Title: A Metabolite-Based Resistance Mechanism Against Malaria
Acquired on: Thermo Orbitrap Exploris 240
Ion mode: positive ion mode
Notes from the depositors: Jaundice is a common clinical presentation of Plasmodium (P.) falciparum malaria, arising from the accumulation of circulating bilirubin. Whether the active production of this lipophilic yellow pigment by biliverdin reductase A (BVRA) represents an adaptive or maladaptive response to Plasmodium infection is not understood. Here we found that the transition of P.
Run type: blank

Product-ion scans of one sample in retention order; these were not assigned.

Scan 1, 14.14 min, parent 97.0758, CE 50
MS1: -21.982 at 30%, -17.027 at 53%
66.9888/10; 97.0759/100.

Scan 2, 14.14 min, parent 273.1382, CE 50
70.0298/87; 78.2388/77; 132.5677/75; 138.1520/77; 180.0820/90; 211.5289/82; 228.4261/100.

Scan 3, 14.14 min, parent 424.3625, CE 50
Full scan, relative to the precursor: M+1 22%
63.1961/89; 74.3841/78; 92.3543/91; 144.7352/90; 151.7485/82; 173.6561/100; 211.5749/83.

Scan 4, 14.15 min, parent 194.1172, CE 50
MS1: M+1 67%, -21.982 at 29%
58.0652/21; 64.9470/6; 107.0495/19; 135.0438/100; 194.1173/54.

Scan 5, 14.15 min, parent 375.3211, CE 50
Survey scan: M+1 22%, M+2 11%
84.3615/77; 86.8288/100; 92.8004/76; 113.4323/90; 126.2669/95; 271.7875/77.

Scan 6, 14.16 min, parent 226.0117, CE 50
52.9216/100; 104.3774/87; 115.1536/91; 190.4913/88.

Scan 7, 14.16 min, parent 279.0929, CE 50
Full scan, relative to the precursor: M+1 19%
72.7173/100; 124.5151/81; 148.3987/86; 155.9520/92.

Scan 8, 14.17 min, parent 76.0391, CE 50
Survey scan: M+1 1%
76.0393/100.

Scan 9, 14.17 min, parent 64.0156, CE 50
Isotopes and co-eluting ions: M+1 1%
48.3025/100; 56.5892/98.

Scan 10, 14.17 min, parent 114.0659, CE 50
44.0494/100; 70.0650/21; 72.0809/23; 114.0664/85.

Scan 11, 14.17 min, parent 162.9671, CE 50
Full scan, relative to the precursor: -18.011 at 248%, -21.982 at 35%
54.6172/99; 120.2204/100.

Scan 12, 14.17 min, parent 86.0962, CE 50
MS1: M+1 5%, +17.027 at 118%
46.0784/25; 86.0966/100.

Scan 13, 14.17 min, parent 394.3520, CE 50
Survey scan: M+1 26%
52.3398/100; 63.8572/75; 68.5419/83; 74.2631/92; 75.5919/88; 180.1551/93; 202.5287/88; 337.6980/98.

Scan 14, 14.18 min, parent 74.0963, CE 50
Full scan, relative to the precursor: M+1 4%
46.0650/11; 74.0963/100.

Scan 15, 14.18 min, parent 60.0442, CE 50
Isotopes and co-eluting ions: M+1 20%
42.0338/2; 43.0178/34; 60.0443/100.

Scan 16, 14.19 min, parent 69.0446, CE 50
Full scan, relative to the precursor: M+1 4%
69.0447/100.

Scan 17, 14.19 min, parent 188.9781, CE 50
71.0579/85; 100.8663/98; 126.9053/88; 145.1338/100.

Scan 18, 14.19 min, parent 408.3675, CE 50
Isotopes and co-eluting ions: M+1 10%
118.0018/90; 148.0153/100; 310.9596/91; 364.3898/83.

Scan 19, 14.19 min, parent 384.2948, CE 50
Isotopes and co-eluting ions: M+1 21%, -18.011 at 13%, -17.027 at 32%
52.0570/100; 55.8208/82; 58.6606/91; 65.4321/86; 76.4394/81; 86.1693/86; 335.2896/95.

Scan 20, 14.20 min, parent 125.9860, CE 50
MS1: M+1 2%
73.9639/75; 84.9594/100.

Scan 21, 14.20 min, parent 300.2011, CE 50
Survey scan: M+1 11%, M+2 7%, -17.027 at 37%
52.0997/83; 52.3234/84; 93.4938/96; 98.2205/100; 242.5246/90.

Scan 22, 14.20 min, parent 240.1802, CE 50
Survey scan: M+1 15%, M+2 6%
66.7844/90; 94.3639/86; 102.1926/83; 104.8695/94; 142.7185/100; 195.8069/88.

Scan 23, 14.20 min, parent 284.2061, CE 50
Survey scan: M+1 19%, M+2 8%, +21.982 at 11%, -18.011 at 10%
50.1772/85; 55.4580/90; 61.7081/86; 71.8893/100; 95.3724/98; 142.2097/85; 192.3828/94.

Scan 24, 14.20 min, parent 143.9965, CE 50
43.5585/49; 52.4778/46; 72.0808/100; 121.7503/56.

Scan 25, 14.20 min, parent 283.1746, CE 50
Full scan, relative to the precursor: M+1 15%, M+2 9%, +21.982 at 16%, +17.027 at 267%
74.0134/99; 77.5500/100; 100.0341/93; 109.8409/89; 112.2866/88; 203.7945/95; 253.3554/92.

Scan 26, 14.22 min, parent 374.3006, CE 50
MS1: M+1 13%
56.8008/95; 116.5141/92; 150.7506/100; 179.6224/92; 318.9982/99.

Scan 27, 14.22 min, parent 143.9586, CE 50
57.6128/27; 72.0808/100; 79.2262/28; 81.7330/29; 91.9233/30; 96.0248/29.

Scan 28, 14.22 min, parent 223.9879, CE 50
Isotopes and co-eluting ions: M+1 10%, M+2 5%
57.2268/84; 62.1235/97; 68.8975/75; 90.0843/79; 94.9982/100; 97.8516/90; 185.6245/84; 196.6479/81.

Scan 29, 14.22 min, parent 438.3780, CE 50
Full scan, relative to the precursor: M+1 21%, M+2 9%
55.4740/80; 69.2569/85; 89.0595/95; 105.0251/76; 116.5944/90; 131.3575/81; 136.4062/81; 164.2584/83; 201.8322/100.

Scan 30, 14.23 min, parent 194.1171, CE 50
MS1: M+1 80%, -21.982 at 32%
58.0651/28; 107.0491/28; 123.9308/6; 135.0438/100; 194.1174/64.
